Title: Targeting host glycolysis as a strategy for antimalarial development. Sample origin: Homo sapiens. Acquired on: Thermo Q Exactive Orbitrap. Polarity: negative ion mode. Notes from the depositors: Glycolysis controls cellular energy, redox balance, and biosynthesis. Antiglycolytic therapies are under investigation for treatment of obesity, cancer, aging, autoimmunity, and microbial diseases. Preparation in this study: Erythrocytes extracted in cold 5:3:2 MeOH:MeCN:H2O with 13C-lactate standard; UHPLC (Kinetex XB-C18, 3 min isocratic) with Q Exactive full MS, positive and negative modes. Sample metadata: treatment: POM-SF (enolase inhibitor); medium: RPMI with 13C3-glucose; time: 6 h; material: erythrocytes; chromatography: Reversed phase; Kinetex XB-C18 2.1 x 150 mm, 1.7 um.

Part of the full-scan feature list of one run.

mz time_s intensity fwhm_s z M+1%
127.997 52 7.6e3 44 - -
172.097 53 7.2e3 20 - -
129.065 55 8.0e3 17 - -
219.098 55 6.4e3 9 - -
195.076 56 7.5e3 25 - -
428.873 56 7.0e3 11 - -
169.122 56 6.8e3 11 - -
88.047 56 6.8e3 11 - -
167.081 56 6.1e3 8 - -
141.010 56 6.0e3 10 - -
201.112 57 7.2e3 11 - -
134.023 58 6.4e3 5 - -
91.930 59 7.5e3 28 - -
125.070 59 7.5e3 16 - -
148.024 59 5.8e3 12 - -
107.016 59 5.3e3 6 - -
157.010 60 8.1e3 17 - -
211.133 60 7.9e3 16 - -
141.054 60 5.8e3 4 - -
125.927 61 7.2e3 13 - -
85.011 61 6.9e3 7 - -
213.907 61 6.2e3 6 - -
260.104 61 5.2e3 11 - -
217.853 62 7.8e3 4 - -
113.053 63 7.4e3 5 - -
167.056 64 6.9e3 6 - -
138.037 64 6.9e3 8 - -
306.067 64 8.2e3 3 - -
212.910 64 5.6e3 6 - -
102.062 93 7.0e3 10 - -
136.897 97 7.4e3 9 - -
157.010 97 8.1e3 5 - -
134.060 98 7.4e3 21 - -
200.173 100 8.1e3 13 - -
115.002 101 7.9e3 8 - -
86.000 103 5.9e3 8 - -
96.031 104 7.6e3 9 - -
318.974 104 7.4e3 9 - -
152.070 105 8.0e3 7 - -
178.043 105 7.4e3 7 - -
141.010 105 6.9e3 9 - -
173.056 106 7.5e3 9 - -
151.061 106 6.1e3 4 - -
200.103 107 6.9e3 13 - -
151.013 108 6.4e3 8 - -
213.925 109 7.6e3 6 - -
212.927 109 6.9e3 11 - -
130.058 110 7.2e3 6 - -
170.027 111 7.9e3 10 - -
190.948 111 7.8e3 16 - -
428.873 111 6.8e3 7 - -
113.053 112 7.7e3 19 - -
109.022 112 6.4e3 6 - -
142.995 112 6.4e3 10 - -
88.047 113 6.9e3 24 - -
191.073 113 6.5e3 11 - -
115.029 114 8.1e3 22 - -
109.998 114 7.6e3 26 - -
183.040 114 6.7e3 6 - -
225.087 115 6.7e3 9 - -
157.010 116 7.9e3 22 - -
130.094 116 7.6e3 6 - -
260.104 116 7.1e3 9 - -
123.044 117 7.7e3 40 - -
61.988 117 7.4e3 6 - -
142.013 117 7.0e3 4 - -
129.065 117 6.8e3 24 - -
94.039 117 5.9e3 7 - -
116.931 118 7.7e3 6 - -
219.175 119 7.1e3 7 - -
61.988 119 7.0e3 5 - -
185.056 119 6.7e3 9 - -
125.023 119 6.4e3 10 - -
154.995 119 5.5e3 8 - -
155.070 120 8.0e3 11 - -
83.049 122 6.3e3 6 - -
180.049 123 6.9e3 3 - -
115.002 124 8.2e3 5 - -
194.988 124 7.1e3 7 - -
138.038 124 6.3e3 6 - -
204.025 124 5.7e3 9 - -
219.175 125 7.1e3 27 - -
73.039 125 6.0e3 6 - -
130.058 126 6.8e3 7 - -
141.010 126 6.3e3 3 - -
141.054 126 5.7e3 9 - -
209.067 127 6.6e3 8 - -
167.056 128 8.1e3 4 - -
215.041 128 7.8e3 7 - -
187.071 128 7.5e3 23 - -
165.066 129 7.6e3 19 - -
209.056 129 7.3e3 5 - -
183.004 129 6.1e3 8 - -
210.920 129 5.9e3 19 - -
151.061 130 5.7e3 12 - -
193.061 131 7.0e3 6 - -
155.070 131 6.8e3 10 - -
267.065 131 5.6e3 5 - -
94.039 132 5.8e3 4 - -
240.081 133 6.9e3 10 - -
189.978 133 5.7e3 8 - -
118.968 133 5.7e3 5 - -
159.065 133 7.8e3 19 - -
164.034 134 7.6e3 10 - -
195.076 134 7.1e3 21 - -
198.051 134 5.7e3 12 - -
73.039 135 7.0e3 8 - -
125.023 135 6.8e3 15 - -
168.029 136 6.5e3 11 - -
152.967 137 6.5e3 10 - -
209.056 137 6.0e3 19 - -
186.051 137 5.7e3 4 - -
341.031 137 7.4e3 10 - -
80.000 137 6.3e3 14 - -
185.056 138 7.5e3 6 - -
170.027 138 6.5e3 15 - -
131.008 138 5.8e3 10 - -
185.081 139 7.9e3 36 - -
173.055 139 7.2e3 7 - -
94.039 139 6.6e3 11 - -
213.149 141 6.4e3 7 - -
141.010 141 5.4e3 6 - -
157.097 141 7.2e3 6 - -
183.040 141 5.8e3 11 - -
115.002 141 5.6e3 11 - -
237.062 141 5.5e3 7 - -
338.060 142 7.8e3 16 - -
116.931 142 7.1e3 15 - -
192.957 142 6.0e3 4 - -
109.022 143 7.6e3 47 - -
106.917 145 7.1e3 23 - -
99.055 145 6.9e3 14 - -
180.049 145 6.8e3 17 - -
264.952 146 7.1e3 6 - -
240.081 146 5.8e3 6 - -
138.889 146 5.7e3 13 - -
129.065 146 7.0e3 38 - -
60.007 146 6.0e3 5 - -
204.063 147 7.8e3 15 - -
178.043 147 6.5e3 10 - -
165.029 147 6.3e3 10 - -
125.927 148 7.4e3 27 - -
125.070 149 8.2e3 37 - -
103.029 149 6.6e3 11 - -
148.039 150 7.8e3 14 - -
61.988 150 7.6e3 8 - -
187.071 150 7.4e3 6 - -
211.133 150 7.0e3 10 - -
145.068 150 5.9e3 6 - -
393.962 150 5.8e3 7 - -
157.010 150 7.4e3 28 - -
168.077 150 7.0e3 36 - -
186.051 150 6.6e3 14 - -
193.061 150 5.7e3 5 - -
115.021 151 7.2e3 31 - -
75.034 151 6.2e3 6 - -
142.061 151 5.8e3 7 - -
142.013 152 7.1e3 10 - -
210.060 153 6.8e3 6 - -
106.979 153 6.3e3 11 - -
161.063 154 7.0e3 8 - -
115.029 154 7.0e3 26 - -
69.009 154 6.9e3 16 - -
183.040 154 7.8e3 10 - -
143.081 154 7.3e3 11 - -
149.023 154 7.2e3 10 - -
198.051 154 6.2e3 5 - -
141.010 154 5.8e3 7 - -
270.942 155 6.5e3 9 - -
91.930 156 7.3e3 19 - -
197.092 156 7.1e3 6 - -
235.046 156 6.6e3 12 - -
95.979 157 7.9e3 5 - -
131.008 157 6.9e3 18 - -
88.010 157 5.9e3 10 - -
237.062 158 7.6e3 7 - -
143.990 158 6.7e3 6 - -
77.011 158 6.3e3 6 - -
168.029 158 6.1e3 5 - -
173.056 159 6.5e3 5 - -
264.952 160 7.0e3 14 - -
154.995 160 6.9e3 14 - -
82.016 160 6.9e3 9 - -
264.160 160 6.7e3 17 - -
152.967 160 6.0e3 10 - -
142.013 161 7.8e3 17 - -
191.073 161 6.4e3 18 - -
285.083 161 6.3e3 10 - -
201.112 161 5.5e3 6 - -
183.138 161 5.3e3 6 - -
141.054 162 6.7e3 14 - -
119.945 162 6.5e3 5 - -
173.046 162 6.2e3 10 - -
213.925 162 6.8e3 10 - -
186.051 163 7.4e3 8 - -
130.094 164 7.9e3 11 - -
142.061 164 5.6e3 9 - -
184.035 165 7.0e3 8 - -
187.071 165 6.6e3 16 - -
318.974 165 6.6e3 11 - -
